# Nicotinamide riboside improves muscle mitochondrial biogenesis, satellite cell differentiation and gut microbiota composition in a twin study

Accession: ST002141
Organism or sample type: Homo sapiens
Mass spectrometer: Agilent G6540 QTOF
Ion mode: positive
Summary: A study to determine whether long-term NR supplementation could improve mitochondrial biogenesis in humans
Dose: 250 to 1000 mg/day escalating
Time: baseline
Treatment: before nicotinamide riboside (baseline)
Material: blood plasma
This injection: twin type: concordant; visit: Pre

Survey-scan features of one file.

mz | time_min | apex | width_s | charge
193.142 | 11.96 | 7.7e2 | 8 | -
245.193 | 11.96 | 7.1e2 | 18 | -
300.200 | 11.97 | 6.8e2 | 10 | -
142.122 | 11.97 | 6.7e2 | 18 | -
365.342 | 11.97 | 5.2e2 | 5 | -
256.176 | 11.97 | 4.9e2 | 8 | -
238.192 | 11.97 | 4.5e2 | 9 | -
255.207 | 11.97 | 3.9e2 | 6 | -
72.044 | 11.98 | 9.2e2 | 6 | -
251.186 | 11.98 | 6.4e2 | 14 | -
364.308 | 11.98 | 6.2e2 | 12 | -
272.258 | 11.98 | 4.3e2 | 9 | -
156.138 | 11.99 | 5.4e2 | 24 | -
184.144 | 11.99 | 4.7e2 | 8 | -
196.146 | 11.99 | 4.4e2 | 5 | -
227.209 | 11.99 | 4.4e2 | 4 | -
156.113 | 11.99 | 4.3e2 | 6 | -
198.185 | 11.99 | 4.0e2 | 23 | -
229.119 | 11.99 | 3.9e2 | 7 | -
227.172 | 12.01 | 1.7e3 | 5 | -
601.471 | 12.01 | 7.0e2 | 35 | -
243.137 | 12.01 | 6.9e2 | 6 | -
237.232 | 12.01 | 6.7e2 | 17 | -
228.228 | 12.01 | 5.1e2 | 5 | -
211.170 | 12.01 | 4.7e2 | 6 | -
89.060 | 12.02 | 7.4e2 | 4 | -
267.173 | 12.02 | 5.2e2 | 9 | -
245.196 | 12.02 | 5.1e2 | 9 | -
708.509 | 12.02 | 4.9e2 | 20 | -
211.145 | 12.02 | 4.4e2 | 6 | -
224.133 | 12.02 | 4.4e2 | 4 | -
152.100 | 12.02 | 3.8e2 | 6 | -
182.962 | 12.03 | 4.1e2 | 9 | -
268.228 | 12.03 | 4.1e2 | 5 | -
209.163 | 12.04 | 6.3e2 | 17 | -
364.142 | 12.04 | 3.9e2 | 5 | -
195.185 | 12.05 | 7.6e2 | 11 | -
283.173 | 12.05 | 5.1e2 | 7 | -
123.055 | 12.06 | 6.8e2 | 10 | -
385.352 | 12.06 | 6.7e2 | 10 | -
408.330 | 12.06 | 5.3e2 | 13 | -
410.348 | 12.06 | 4.7e2 | 8 | -
197.129 | 12.06 | 3.9e2 | 7 | -
128.107 | 12.07 | 7.1e2 | 6 | -
167.153 | 12.07 | 6.6e2 | 3 | -
224.129 | 12.07 | 6.0e2 | 9 | -
279.160 | 12.07 | 5.7e2 | 14 | -
206.190 | 12.07 | 5.5e2 | 6 | -
288.253 | 12.07 | 4.9e2 | 12 | -
252.123 | 12.07 | 4.7e2 | 6 | -
484.407 | 12.07 | 4.3e2 | 9 | -
200.200 | 12.07 | 4.1e2 | 15 | -
542.423 | 12.08 | 4.4e2 | 18 | -
392.347 | 12.08 | 4.1e2 | 7 | -
227.175 | 12.09 | 2.0e3 | 31 | -
283.175 | 12.09 | 7.4e2 | 26 | -
496.341 | 12.09 | 5.9e2 | 22 | -
150.076 | 12.09 | 5.4e2 | 19 | -
153.102 | 12.09 | 5.3e2 | 7 | -
547.396 | 12.09 | 4.9e2 | 7 | -
182.983 | 12.09 | 4.8e2 | 5 | -
312.157 | 12.10 | 7.4e2 | 12 | -
251.184 | 12.10 | 6.5e2 | 7 | -
223.216 | 12.10 | 6.1e2 | 10 | -
115.086 | 12.10 | 4.8e2 | 7 | -
258.209 | 12.10 | 4.6e2 | 10 | -
341.358 | 12.10 | 4.3e2 | 5 | -
235.131 | 12.10 | 4.2e2 | 17 | -
203.064 | 12.11 | 1.2e3 | 41 | -
169.134 | 12.11 | 7.1e2 | 12 | -
251.155 | 12.11 | 6.5e2 | 10 | -
313.331 | 12.11 | 4.6e2 | 9 | -
211.144 | 12.11 | 4.5e2 | 3 | -
59.060 | 12.11 | 4.3e2 | 5 | -
542.445 | 12.11 | 4.1e2 | 6 | -
230.174 | 12.12 | 7.7e2 | 4 | -
350.290 | 12.12 | 5.1e2 | 6 | -
172.133 | 12.12 | 4.5e2 | 9 | -
289.294 | 12.13 | 7.7e2 | 10 | -
138.103 | 12.13 | 7.4e2 | 7 | -
440.382 | 12.13 | 6.8e2 | 13 | -
688.520 | 12.13 | 6.2e2 | 42 | -
396.330 | 12.13 | 4.9e2 | 4 | -
147.056 | 12.13 | 4.5e2 | 12 | -
272.229 | 12.13 | 3.9e2 | 5 | -
508.544 | 12.13 | 3.8e2 | 13 | -
319.284 | 12.14 | 6.8e2 | 24 | -
133.075 | 12.14 | 6.1e2 | 9 | -
354.338 | 12.14 | 5.9e2 | 15 | -
178.124 | 12.14 | 5.2e2 | 4 | -
421.353 | 12.14 | 4.7e2 | 5 | -
383.401 | 12.14 | 3.9e2 | 6 | -
365.346 | 12.15 | 9.0e2 | 3 | -
214.181 | 12.15 | 8.4e2 | 13 | -
213.140 | 12.15 | 7.3e2 | 13 | -
290.286 | 12.15 | 6.4e2 | 37 | -
313.327 | 12.15 | 4.8e2 | 6 | -
226.121 | 12.15 | 4.5e2 | 10 | -
437.371 | 12.15 | 4.4e2 | 5 | -
372.275 | 12.16 | 6.6e2 | 12 | -
169.085 | 12.16 | 4.1e2 | 6 | -
74.096 | 12.17 | 8.5e2 | 6 | -
294.205 | 12.17 | 5.1e2 | 4 | -
484.411 | 12.17 | 4.9e2 | 8 | -
318.026 | 12.17 | 4.3e2 | 20 | -
466.373 | 12.17 | 3.8e2 | 6 | -
352.323 | 12.18 | 6.7e2 | 12 | -
114.066 | 12.18 | 6.3e2 | 6 | -
125.069 | 12.18 | 4.4e2 | 9 | -
208.134 | 12.18 | 4.2e2 | 22 | -
322.283 | 12.19 | 1.2e3 | 19 | -
172.097 | 12.21 | 5.7e2 | 10 | -
211.144 | 12.21 | 4.8e2 | 4 | -
344.233 | 12.21 | 4.3e2 | 7 | -
378.326 | 12.22 | 1.0e3 | 7 | -
209.160 | 12.22 | 7.6e2 | 2 | -
462.318 | 12.22 | 7.4e2 | 4 | -
206.191 | 12.22 | 6.3e2 | 9 | -
422.345 | 12.22 | 5.2e2 | 5 | -
392.284 | 12.22 | 4.2e2 | 7 | -
364.142 | 12.22 | 3.8e2 | 9 | -
227.172 | 12.23 | 1.7e3 | 20 | -
152.118 | 12.23 | 6.7e2 | 9 | -
256.172 | 12.23 | 5.0e2 | 13 | -
182.133 | 12.23 | 5.0e2 | 11 | -
528.424 | 12.23 | 4.6e2 | 5 | -
343.296 | 12.23 | 4.5e2 | 18 | -
786.204 | 12.23 | 4.3e2 | 11 | -
90.935 | 12.24 | 8.6e2 | 8 | -
256.263 | 12.24 | 7.1e2 | 18 | -
289.290 | 12.24 | 6.9e2 | 10 | -
313.330 | 12.24 | 4.9e2 | 5 | -
311.184 | 12.24 | 4.0e2 | 6 | -
218.079 | 12.25 | 5.2e2 | 5 | -
228.231 | 12.26 | 4.8e2 | 12 | -
279.161 | 12.27 | 6.2e2 | 14 | -
542.432 | 12.27 | 5.0e2 | 6 | -
59.060 | 12.27 | 4.2e2 | 5 | -
536.576 | 12.27 | 4.2e2 | 9 | -
129.102 | 12.28 | 1.3e3 | 33 | -
337.319 | 12.28 | 6.8e2 | 6 | -
111.091 | 12.28 | 5.5e2 | 9 | -
440.356 | 12.28 | 4.9e2 | 6 | -
251.185 | 12.29 | 5.6e2 | 12 | -
452.354 | 12.29 | 4.5e2 | 6 | -
199.182 | 12.30 | 9.8e2 | 4 | -
251.156 | 12.30 | 6.5e2 | 10 | -
124.039 | 12.30 | 5.2e2 | 10 | -
484.403 | 12.31 | 6.1e2 | 4 | -
394.316 | 12.31 | 4.8e2 | 9 | -
126.111 | 12.31 | 4.5e2 | 9 | -
528.433 | 12.32 | 4.7e2 | 21 | -
107.070 | 12.32 | 4.4e2 | 18 | -
255.206 | 12.32 | 4.2e2 | 10 | -
251.249 | 12.32 | 3.9e2 | 6 | -
410.348 | 12.33 | 5.7e2 | 16 | -
227.210 | 12.33 | 5.6e2 | 10 | -
126.108 | 12.33 | 4.6e2 | 4 | -
193.143 | 12.34 | 9.1e2 | 3 | -
226.123 | 12.34 | 5.2e2 | 3 | -
234.098 | 12.35 | 6.8e2 | 21 | -
157.170 | 12.35 | 6.7e2 | 9 | -
406.202 | 12.35 | 4.9e2 | 7 | -
356.076 | 12.35 | 4.5e2 | 9 | -
629.501 | 12.35 | 4.0e2 | 33 | -
140.126 | 12.36 | 5.9e2 | 5 | -
156.113 | 12.36 | 5.7e2 | 9 | -
267.172 | 12.36 | 4.8e2 | 12 | -
185.166 | 12.36 | 4.8e2 | 13 | -
711.210 | 12.36 | 4.0e2 | 13 | -
182.137 | 12.37 | 5.1e2 | 7 | -
170.127 | 12.38 | 3.9e2 | 10 | -
313.327 | 12.39 | 5.3e2 | 8 | -
197.154 | 12.39 | 4.0e2 | 6 | -
133.075 | 12.40 | 5.6e2 | 7 | -
208.135 | 12.40 | 4.9e2 | 8 | -
428.382 | 12.40 | 4.5e2 | 2 | -
294.252 | 12.40 | 4.4e2 | 4 | -
225.194 | 12.42 | 5.0e2 | 4 | -
354.335 | 12.43 | 4.1e2 | 2 | -
341.129 | 12.44 | 4.5e2 | 4 | -
238.190 | 12.44 | 4.1e2 | 6 | -
294.206 | 12.44 | 3.9e2 | 7 | -
